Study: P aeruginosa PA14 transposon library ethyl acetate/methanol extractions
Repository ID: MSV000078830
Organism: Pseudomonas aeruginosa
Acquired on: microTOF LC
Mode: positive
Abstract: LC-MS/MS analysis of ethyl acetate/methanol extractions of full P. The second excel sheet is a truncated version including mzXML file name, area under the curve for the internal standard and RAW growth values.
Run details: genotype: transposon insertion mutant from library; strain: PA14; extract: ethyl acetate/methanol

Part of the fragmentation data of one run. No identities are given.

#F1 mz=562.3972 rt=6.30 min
89.059, 27; 143.099, 24; 163.146, 82; 181.153, 44; 182.158, 28; 199.175, 51; 234.044, 24; 286.168, 24; 559.415, 100; 560.422, 34

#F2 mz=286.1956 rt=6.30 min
93.061, 11; 146.061, 19; 147.068, 17; 172.082, 11; 175.064, 100; 186.058, 55; 187.054, 11; 188.071, 33; 199.067, 12; 200.066, 18

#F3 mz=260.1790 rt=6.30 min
104.061, 10; 119.072, 14; 147.066, 25; 162.056, 13; 175.067, 100; 175.954, 7; 176.068, 37; 188.083, 12; 204.090, 11; 258.149, 13

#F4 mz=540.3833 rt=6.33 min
139.064, 89; 174.136, 67; 179.117, 81; 211.082, 81; 255.234, 100; 286.174, 92; 328.181, 83; 441.413, 78; 524.426, 69; 537.384, 94

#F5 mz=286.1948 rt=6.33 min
118.066, 11; 146.062, 30; 175.063, 100; 186.055, 86; 188.073, 43; 202.086, 9; 272.202, 16; 273.206, 15; 284.209, 10; 284.298, 17

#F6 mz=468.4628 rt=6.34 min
85.063, 9; 143.084, 9; 191.109, 7; 311.296, 36; 312.298, 14; 328.322, 29; 365.098, 9; 368.354, 100; 369.353, 19; 370.361, 10

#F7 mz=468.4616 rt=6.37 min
246.172, 6; 310.314, 7; 311.293, 58; 313.263, 7; 328.326, 17; 330.309, 6; 368.352, 100; 369.356, 12; 394.365, 11; 423.271, 6

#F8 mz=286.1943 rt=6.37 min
156.092, 11; 161.044, 11; 175.063, 100; 186.057, 79; 187.064, 15; 188.071, 23; 189.079, 11; 214.089, 18; 217.864, 11; 272.211, 14

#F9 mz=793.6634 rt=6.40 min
137.080, 6; 178.122, 13; 206.153, 16; 221.175, 56; 222.178, 12; 250.180, 100; 251.179, 10; 266.175, 25; 362.299, 13; 406.293, 9

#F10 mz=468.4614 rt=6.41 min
95.083, 9; 123.116, 11; 124.118, 8; 184.173, 8; 311.295, 73; 312.299, 20; 328.312, 15; 368.352, 100; 369.362, 27; 412.379, 9

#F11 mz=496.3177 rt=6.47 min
135.050, 57; 215.126, 68; 247.132, 40; 259.179, 38; 269.120, 43; 339.324, 38; 368.296, 50; 381.264, 63; 455.273, 50; 494.563, 100

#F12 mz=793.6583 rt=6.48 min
81.020, 13; 206.152, 15; 220.168, 17; 221.178, 70; 222.180, 12; 250.178, 100; 251.177, 27; 266.176, 21; 294.172, 12; 362.302, 20

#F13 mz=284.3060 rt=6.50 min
95.087, 15; 105.071, 31; 107.047, 18; 175.066, 15; 180.087, 16; 186.056, 100; 222.116, 16; 226.098, 72; 227.105, 29; 282.157, 38

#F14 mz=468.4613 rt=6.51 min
102.093, 19; 311.292, 64; 312.296, 10; 315.109, 10; 328.324, 16; 329.324, 7; 340.263, 8; 368.346, 100; 369.349, 16; 440.341, 9

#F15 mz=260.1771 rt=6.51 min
130.063, 9; 146.070, 12; 159.088, 15; 162.048, 12; 175.064, 100; 176.071, 11; 186.053, 28; 188.072, 13; 200.066, 13; 202.091, 10

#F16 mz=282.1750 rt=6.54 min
88.076, 8; 93.067, 9; 102.087, 10; 163.109, 10; 183.062, 13; 198.100, 11; 210.097, 9; 226.097, 100; 227.106, 13; 239.102, 11

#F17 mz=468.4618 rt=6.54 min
102.091, 27; 311.293, 70; 312.303, 8; 316.104, 9; 328.325, 13; 368.353, 100; 369.361, 40; 370.359, 10; 394.367, 12; 465.323, 9

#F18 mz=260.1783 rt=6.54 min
106.066, 13; 142.870, 10; 147.072, 10; 175.064, 100; 176.067, 12; 186.056, 12; 187.059, 14; 188.072, 23; 189.078, 11; 203.134, 13

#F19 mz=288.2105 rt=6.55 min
146.057, 39; 174.055, 18; 175.065, 77; 176.069, 16; 186.054, 71; 188.074, 30; 200.069, 15; 202.085, 12; 285.295, 11; 286.183, 100

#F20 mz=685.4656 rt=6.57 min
77.038, 57; 117.091, 47; 168.009, 100; 228.133, 71; 286.179, 65; 322.238, 49; 327.219, 90; 399.320, 49; 553.305, 71; 608.393, 75

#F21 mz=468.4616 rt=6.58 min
102.095, 11; 184.177, 5; 234.034, 5; 241.187, 5; 311.295, 45; 312.293, 17; 328.319, 36; 368.350, 100; 369.358, 16; 422.314, 5

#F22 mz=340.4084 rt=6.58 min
159.060, 77; 188.067, 77; 204.181, 100; 212.237, 67; 220.033, 95; 255.122, 79; 283.243, 87; 324.278, 90; 328.192, 62

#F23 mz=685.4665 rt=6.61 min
149.023, 92; 251.156, 77; 260.155, 69; 305.738, 82; 307.021, 62; 317.223, 64; 321.072, 87; 371.176, 64; 385.232, 77; 594.712, 100

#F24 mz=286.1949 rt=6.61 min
158.057, 31; 174.060, 26; 175.064, 36; 176.061, 36; 186.056, 100; 187.058, 48; 188.075, 51; 189.078, 51; 201.080, 30; 284.296, 84

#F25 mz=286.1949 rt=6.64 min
97.063, 16; 132.045, 19; 146.041, 17; 174.055, 19; 175.068, 67; 176.060, 14; 186.057, 100; 187.066, 22; 200.071, 17; 284.299, 25

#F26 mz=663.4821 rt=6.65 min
327.074, 21; 383.144, 23; 439.203, 75; 495.267, 100; 496.265, 30; 551.328, 57; 552.337, 29; 607.397, 28; 608.383, 22; 661.481, 14

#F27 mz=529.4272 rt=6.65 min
124.104, 83; 177.110, 64; 273.155, 100; 367.233, 76; 412.327, 69; 427.306, 55; 457.324, 50; 493.669, 81; 509.413, 67; 527.298, 50

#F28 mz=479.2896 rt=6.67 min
116.052, 51; 279.129, 62; 355.300, 56; 368.089, 64; 403.228, 100; 434.292, 49; 439.127, 54; 476.422, 56

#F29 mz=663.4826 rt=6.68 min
383.140, 33; 384.145, 18; 439.204, 77; 440.204, 29; 495.261, 100; 496.273, 29; 497.262, 14; 551.328, 70; 607.393, 26; 608.395, 21

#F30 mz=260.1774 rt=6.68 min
126.150, 14; 159.077, 11; 174.095, 11; 175.062, 100; 186.055, 27; 188.073, 32; 248.126, 9

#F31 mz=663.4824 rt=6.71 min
327.078, 17; 383.141, 20; 384.136, 11; 439.198, 42; 440.210, 11; 495.265, 100; 496.263, 29; 551.328, 50; 552.327, 35; 607.385, 23

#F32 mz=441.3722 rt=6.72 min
71.088, 49; 226.950, 35; 271.082, 44; 301.130, 35; 354.662, 41; 355.215, 35; 400.262, 100; 401.270, 43; 438.317, 39; 438.412, 41

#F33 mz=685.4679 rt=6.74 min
73.068, 54; 133.087, 63; 144.077, 58; 354.297, 64; 403.316, 66; 465.309, 63; 496.266, 100; 497.271, 81; 552.334, 64; 636.969, 64

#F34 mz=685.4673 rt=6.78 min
133.087, 63; 137.140, 58; 166.094, 81; 310.202, 63; 311.292, 62; 496.261, 79; 497.278, 81; 552.322, 100; 664.498, 83; 683.556, 60

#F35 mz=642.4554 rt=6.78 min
70.066, 64; 172.116, 40; 177.110, 100; 265.176, 42; 286.180, 45; 287.140, 81; 334.202, 47; 375.216, 64; 485.355, 98; 640.581, 53

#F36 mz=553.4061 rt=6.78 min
199.176, 14; 298.345, 15; 345.351, 18; 371.251, 17; 399.308, 20; 471.339, 20; 494.349, 23; 550.628, 66; 551.411, 15; 551.636, 100

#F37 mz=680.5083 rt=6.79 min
383.140, 30; 439.203, 64; 440.201, 13; 495.267, 100; 496.272, 22; 551.326, 82; 552.350, 21; 607.386, 52; 608.393, 20; 663.458, 21

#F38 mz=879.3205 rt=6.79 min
172.119, 36; 286.041, 8; 471.105, 100; 472.111, 11; 473.102, 42; 474.117, 6; 475.102, 6

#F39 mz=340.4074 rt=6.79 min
196.111, 58; 252.958, 100

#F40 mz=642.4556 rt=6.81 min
133.091, 54; 144.078, 57; 155.099, 54; 166.115, 100; 173.096, 57; 210.117, 81; 333.198, 56; 377.207, 61; 421.256, 91; 471.105, 56

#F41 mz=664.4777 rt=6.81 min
327.075, 11; 383.142, 24; 439.207, 51; 440.209, 11; 495.267, 100; 496.273, 24; 551.330, 49; 552.333, 23; 607.394, 20; 608.401, 10

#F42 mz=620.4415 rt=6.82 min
133.091, 61; 144.085, 100; 175.089, 61; 188.100, 85; 258.145, 70; 386.323, 59; 439.208, 57; 442.125, 63; 500.292, 89; 583.530, 67

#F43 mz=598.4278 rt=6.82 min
89.060, 47; 133.088, 51; 144.078, 100; 177.110, 51; 292.240, 45; 298.208, 44; 443.292, 39; 461.334, 41; 507.676, 43; 596.295, 91

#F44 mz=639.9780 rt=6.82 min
117.092, 46; 133.088, 100; 188.108, 54; 221.142, 76; 239.153, 47; 286.191, 73; 289.164, 45; 377.220, 46; 594.995, 45; 599.450, 51

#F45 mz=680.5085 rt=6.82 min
383.145, 14; 439.201, 63; 440.215, 17; 495.267, 100; 496.276, 22; 551.332, 76; 552.336, 47; 607.390, 95; 663.452, 26; 664.468, 18

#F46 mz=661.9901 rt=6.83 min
327.082, 14; 383.140, 30; 384.140, 11; 439.206, 52; 440.202, 11; 495.267, 100; 496.270, 35; 551.331, 73; 552.335, 17; 607.398, 35

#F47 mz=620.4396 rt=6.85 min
85.105, 32; 144.080, 100; 166.090, 47; 182.107, 37; 210.125, 59; 265.955, 37; 271.157, 33; 333.189, 90; 377.218, 52; 401.413, 33

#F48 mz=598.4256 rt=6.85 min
89.060, 92; 98.109, 67; 155.098, 67; 166.106, 68; 178.112, 40; 333.177, 100; 371.251, 50; 421.248, 40; 497.296, 47; 516.038, 77

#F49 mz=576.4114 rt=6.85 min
144.077, 64; 177.118, 60; 204.118, 53; 211.143, 60; 259.170, 82; 289.174, 64; 423.940, 100; 513.377, 67; 523.259, 73; 537.316, 93

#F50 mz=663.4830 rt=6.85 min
383.137, 30; 439.202, 68; 440.204, 25; 495.264, 100; 496.270, 19; 551.326, 71; 552.330, 23; 553.332, 12; 607.392, 35; 608.399, 17

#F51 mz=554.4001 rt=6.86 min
111.040, 44; 133.087, 43; 239.123, 100; 283.168, 28; 419.229, 36; 499.379, 38; 501.332, 28; 551.620, 33; 551.838, 35

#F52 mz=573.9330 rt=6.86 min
85.105, 100; 144.081, 77; 155.162, 61; 177.110, 95; 195.131, 70; 199.122, 84; 257.132, 61; 369.264, 68; 482.251, 59; 507.272, 64

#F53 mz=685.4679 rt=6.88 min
124.075, 82; 440.181, 64; 441.216, 61; 497.276, 70; 552.344, 70; 579.545, 66; 608.390, 61; 609.381, 100; 629.719, 80; 683.390, 59

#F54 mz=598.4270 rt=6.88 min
79.872, 71; 133.087, 81; 134.089, 76; 144.088, 83; 163.113, 69; 166.106, 100; 199.094, 98; 288.188, 88; 565.363, 79; 596.295, 74

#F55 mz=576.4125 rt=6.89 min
156.076, 71; 177.105, 59; 212.070, 76; 214.135, 68; 273.133, 63; 441.305, 68; 515.370, 63; 537.311, 63; 550.010, 100; 569.310, 68

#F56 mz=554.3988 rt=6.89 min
177.118, 18; 208.097, 22; 297.337, 19; 343.162, 18; 377.204, 17; 377.316, 18; 551.396, 19; 551.636, 100; 552.628, 26; 552.873, 37

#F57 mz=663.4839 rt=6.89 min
327.073, 11; 383.139, 34; 439.202, 64; 440.208, 20; 495.264, 100; 496.266, 36; 551.327, 100; 552.330, 30; 607.386, 28; 608.391, 10

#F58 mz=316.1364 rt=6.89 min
107.049, 16; 126.004, 9; 148.129, 12; 154.014, 18; 169.085, 14; 197.088, 24; 260.060, 100; 261.064, 11; 262.057, 19; 300.092, 18

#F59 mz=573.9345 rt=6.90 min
133.079, 97; 161.100, 77; 391.197, 80; 399.268, 100; 419.253, 97; 476.457, 71; 485.319, 89; 501.030, 77; 559.408, 97; 571.422, 74

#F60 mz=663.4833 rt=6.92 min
327.074, 11; 383.141, 27; 439.201, 65; 440.204, 17; 495.263, 97; 496.266, 31; 551.325, 100; 552.328, 30; 607.390, 36; 608.391, 12

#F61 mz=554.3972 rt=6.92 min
144.077, 26; 221.140, 22; 222.146, 22; 275.169, 25; 296.338, 24; 333.269, 25; 359.988, 25; 550.623, 24; 551.632, 100; 552.333, 41

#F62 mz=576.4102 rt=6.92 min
123.119, 100; 137.147, 84; 143.015, 77; 287.150, 84; 318.132, 71; 359.214, 81; 377.303, 97; 530.529, 68; 572.493, 65; 573.369, 45

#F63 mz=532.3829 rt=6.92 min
106.014, 84; 161.116, 100; 184.142, 97; 250.147, 62; 273.185, 72; 289.173, 59; 333.187, 72; 529.393, 50

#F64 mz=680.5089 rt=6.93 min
383.142, 30; 439.207, 51; 495.263, 100; 496.268, 27; 551.330, 68; 552.335, 36; 607.386, 46; 608.387, 36; 663.453, 19; 664.460, 42

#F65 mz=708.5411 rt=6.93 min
439.203, 42; 495.263, 95; 496.263, 40; 497.266, 17; 551.324, 71; 552.337, 20; 607.385, 100; 608.393, 18; 663.445, 21; 664.453, 20

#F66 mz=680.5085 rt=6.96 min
383.138, 14; 439.201, 67; 440.205, 10; 495.264, 100; 496.258, 20; 551.328, 76; 552.325, 40; 607.388, 72; 608.393, 41; 663.456, 36

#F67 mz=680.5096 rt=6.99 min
439.206, 54; 440.208, 19; 495.265, 100; 496.262, 27; 551.330, 69; 552.325, 26; 607.390, 62; 608.397, 30; 663.457, 18; 664.454, 12

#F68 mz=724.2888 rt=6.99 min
439.204, 4; 495.270, 5; 551.321, 5; 607.385, 5; 683.232, 18; 685.229, 7; 685.436, 100; 686.440, 24

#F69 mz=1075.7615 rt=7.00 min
413.267, 85; 414.269, 27; 685.438, 100; 686.441, 46; 687.447, 11

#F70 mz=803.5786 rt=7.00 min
301.145, 11; 413.266, 100; 414.267, 21

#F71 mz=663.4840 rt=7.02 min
327.080, 13; 383.139, 32; 439.203, 71; 440.206, 15; 495.265, 100; 496.267, 39; 551.327, 79; 552.332, 33; 607.392, 31; 608.397, 9

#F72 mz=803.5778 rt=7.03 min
137.113, 4; 301.146, 11; 302.136, 6; 413.265, 100; 414.270, 17

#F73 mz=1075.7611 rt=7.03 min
301.146, 5; 413.268, 83; 414.270, 21; 685.436, 100; 686.438, 41; 687.445, 9

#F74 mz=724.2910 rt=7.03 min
439.201, 6; 495.268, 10; 496.267, 4; 551.322, 10; 607.384, 6; 683.225, 7; 685.438, 100; 686.437, 39

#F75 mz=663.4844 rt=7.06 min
327.078, 8; 383.140, 37; 384.139, 6; 439.203, 46; 440.207, 15; 495.265, 100; 496.267, 30; 551.329, 85; 552.333, 27; 607.392, 27

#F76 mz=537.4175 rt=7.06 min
172.124, 74; 285.317, 56; 288.048, 49; 317.871, 90; 319.122, 100; 332.165, 79; 495.284, 54

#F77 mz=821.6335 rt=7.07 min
158.097, 44; 158.153, 40; 160.075, 100; 161.107, 83; 178.112, 40; 313.184, 42; 343.127, 40; 350.272, 42; 373.181, 43; 686.442, 48

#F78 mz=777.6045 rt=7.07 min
89.060, 19; 133.094, 28; 201.114, 22; 338.339, 25; 444.313, 100

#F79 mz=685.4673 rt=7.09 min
301.064, 54; 319.361, 77; 354.291, 60; 368.344, 54; 403.380, 70; 496.268, 100; 608.387, 60; 609.397, 68; 624.134, 68; 639.337, 54

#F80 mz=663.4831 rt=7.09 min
383.139, 30; 384.141, 8; 439.202, 59; 440.204, 15; 495.263, 100; 496.266, 25; 551.323, 78; 552.331, 35; 607.387, 39; 608.385, 11

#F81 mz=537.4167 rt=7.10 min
128.141, 45; 172.115, 32; 242.147, 56; 268.037, 37; 365.231, 39; 367.085, 31; 472.097, 100; 473.097, 31

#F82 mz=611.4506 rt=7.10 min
122.103, 100; 123.098, 91

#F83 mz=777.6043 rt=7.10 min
111.080, 97; 432.419, 83; 495.241, 100; 551.342, 77; 608.396, 70

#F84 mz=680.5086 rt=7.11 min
383.140, 29; 439.201, 79; 440.197, 20; 495.268, 100; 496.267, 37; 551.327, 86; 552.335, 18; 607.385, 86; 608.384, 23; 664.457, 21

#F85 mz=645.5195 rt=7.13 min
283.887, 20; 314.223, 14; 537.394, 25; 562.383, 15; 601.342, 100; 602.349, 16; 611.919, 23; 639.855, 12; 643.476, 17

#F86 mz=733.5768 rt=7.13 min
153.089, 67; 198.116, 67; 393.319, 67; 439.207, 100; 688.452, 70

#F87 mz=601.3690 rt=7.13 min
115.114, 70; 173.162, 67; 197.130, 65; 311.303, 72; 339.102, 74; 371.250, 60; 433.256, 56; 473.348, 56; 487.317, 72; 599.331, 100

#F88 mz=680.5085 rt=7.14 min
383.140, 20; 439.208, 58; 440.202, 17; 495.264, 60; 496.260, 27; 551.328, 100; 552.329, 23; 607.396, 53; 608.390, 27; 663.450, 15

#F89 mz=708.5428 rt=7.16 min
439.205, 59; 495.264, 74; 496.270, 30; 551.330, 90; 552.332, 28; 607.389, 100; 608.390, 40; 609.400, 15; 663.451, 71; 664.453, 21

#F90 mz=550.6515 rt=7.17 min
177.110, 41; 283.189, 35; 298.346, 80; 395.242, 26; 466.370, 38; 483.777, 28; 509.318, 100; 511.296, 34; 547.488, 27; 548.629, 33

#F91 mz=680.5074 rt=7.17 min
383.142, 25; 439.205, 35; 495.265, 100; 496.268, 23; 551.330, 54; 552.338, 22; 607.385, 69; 608.393, 18; 609.395, 17; 663.451, 23

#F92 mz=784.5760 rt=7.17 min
122.097, 100; 123.094, 16; 124.090, 5; 229.165, 5; 281.209, 4; 350.343, 5; 495.257, 12; 551.322, 8; 607.383, 5; 663.457, 5

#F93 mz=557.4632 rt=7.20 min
89.059, 73; 241.206, 68; 284.166, 97; 342.241, 81; 401.219, 59; 465.035, 97; 505.277, 81; 527.436, 65; 554.339, 76; 555.420, 100

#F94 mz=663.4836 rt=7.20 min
327.075, 11; 383.136, 37; 439.199, 50; 440.201, 19; 495.264, 84; 496.267, 41; 551.324, 100; 552.329, 15; 607.390, 27; 608.385, 10

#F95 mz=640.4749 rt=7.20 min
115.113, 100; 283.264, 52; 284.262, 46; 385.407, 62; 428.294, 50; 429.284, 76; 465.241, 56; 472.182, 82; 473.180, 46; 488.329, 48

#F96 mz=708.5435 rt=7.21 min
383.131, 15; 439.202, 69; 495.267, 59; 496.269, 50; 551.327, 100; 552.328, 26; 607.392, 70; 608.396, 25; 663.448, 29; 705.501, 13

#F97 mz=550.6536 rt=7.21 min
130.154, 38; 155.034, 37; 191.170, 32; 195.139, 33; 298.348, 100; 299.348, 75; 308.105, 27; 437.137, 27; 532.145, 35; 548.608, 77

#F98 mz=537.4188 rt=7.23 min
122.073, 83; 135.109, 64; 164.002, 100; 255.162, 83; 261.926, 69; 296.327, 64; 364.234, 64; 370.206, 67; 375.239, 75; 391.096, 72

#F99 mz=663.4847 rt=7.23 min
383.141, 47; 384.141, 11; 439.203, 53; 440.205, 20; 495.265, 100; 496.266, 38; 551.325, 71; 552.331, 32; 607.392, 45; 608.383, 18

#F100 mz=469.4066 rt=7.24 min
116.050, 37; 128.141, 32; 156.112, 32; 172.118, 100; 173.119, 72; 395.838, 37; 397.323, 40; 439.324, 34; 466.428, 56; 467.417, 53

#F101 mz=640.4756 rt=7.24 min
108.078, 66; 117.091, 76; 232.195, 59; 277.076, 63; 283.260, 98; 301.142, 68; 347.272, 61; 421.306, 100; 472.155, 83; 620.430, 59

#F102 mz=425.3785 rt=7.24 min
83.082, 10; 135.117, 9; 222.052, 9; 242.287, 10; 286.254, 9; 395.305, 9; 406.395, 12; 407.293, 17; 422.379, 14; 423.330, 100

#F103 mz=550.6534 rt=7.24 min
169.101, 13; 186.085, 13; 189.131, 14; 282.310, 12; 298.347, 100; 299.348, 31; 313.183, 14; 503.417, 13; 548.378, 13; 548.616, 44

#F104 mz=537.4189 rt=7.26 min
237.107, 79; 245.133, 76; 300.270, 59; 365.248, 100; 369.203, 71; 382.324, 65; 383.347, 62; 420.288, 100; 498.212, 76; 535.383, 79

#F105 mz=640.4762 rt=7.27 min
199.176, 67; 231.196, 70; 258.153, 100; 269.251, 61; 283.269, 67; 353.262, 65; 371.141, 72; 468.452, 54; 599.327, 65; 636.443, 65

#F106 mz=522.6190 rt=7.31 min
162.058, 30; 245.234, 32; 270.312, 100; 299.366, 39; 330.323, 30; 351.254, 32; 397.339, 29; 406.334, 30; 439.264, 30; 519.305, 30

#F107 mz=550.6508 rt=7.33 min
195.123, 15; 297.132, 14; 297.330, 15; 298.347, 100; 299.361, 14; 452.331, 22; 532.269, 17; 547.367, 19; 548.456, 16; 548.626, 28

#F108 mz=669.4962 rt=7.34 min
130.149, 48; 174.020, 41; 226.099, 52; 311.216, 41; 372.187, 41; 387.290, 48; 447.289, 100; 506.286, 41; 666.526, 41; 667.629, 61

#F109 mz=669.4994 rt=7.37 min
115.114, 97; 153.137, 77; 173.155, 94; 267.112, 74; 272.157, 71; 469.434, 84; 553.429, 77; 588.980, 94; 610.410, 77; 621.372, 100

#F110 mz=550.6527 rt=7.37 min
95.090, 23; 97.108, 24; 235.149, 24; 298.350, 100; 299.360, 26; 300.348, 23; 455.358, 19; 497.276, 19; 514.493, 35; 548.626, 21

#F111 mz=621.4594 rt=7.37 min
207.098, 34; 295.190, 47; 301.078, 34; 311.215, 32; 315.254, 52; 425.375, 37; 507.275, 42; 597.145, 40; 603.939, 100; 619.404, 77

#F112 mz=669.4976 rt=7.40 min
136.112, 91; 217.113, 65; 240.170, 59; 312.300, 71; 313.208, 91; 369.261, 76; 477.018, 100; 501.363, 68; 510.394, 68; 654.891, 74

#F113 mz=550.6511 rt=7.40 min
95.090, 33; 130.163, 40; 251.047, 28; 298.345, 100; 307.119, 27; 363.187, 28; 419.231, 48; 441.215, 31; 497.274, 52; 547.385, 39

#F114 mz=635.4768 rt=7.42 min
115.114, 33; 175.173, 43; 197.122, 42; 295.200, 31; 341.266, 28; 342.256, 43; 509.315, 100; 588.438, 33; 598.905, 35; 633.433, 43

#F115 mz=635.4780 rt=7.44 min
205.149, 77; 247.194, 66; 257.133, 70; 295.190, 80; 363.259, 59; 428.799, 86; 460.404, 68; 509.309, 100; 567.932, 61; 614.542, 95

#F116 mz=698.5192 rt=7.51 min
173.156, 100; 253.063, 42; 289.243, 47; 311.296, 39; 331.231, 47; 371.255, 62; 389.264, 50; 430.361, 44; 482.257, 55; 487.347, 56

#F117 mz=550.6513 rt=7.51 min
121.071, 22; 123.114, 32; 214.130, 27; 296.343, 24; 298.351, 100; 482.257, 21; 548.607, 25

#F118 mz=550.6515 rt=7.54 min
193.108, 11; 219.120, 13; 296.335, 18; 298.353, 100; 299.357, 40; 385.150, 15
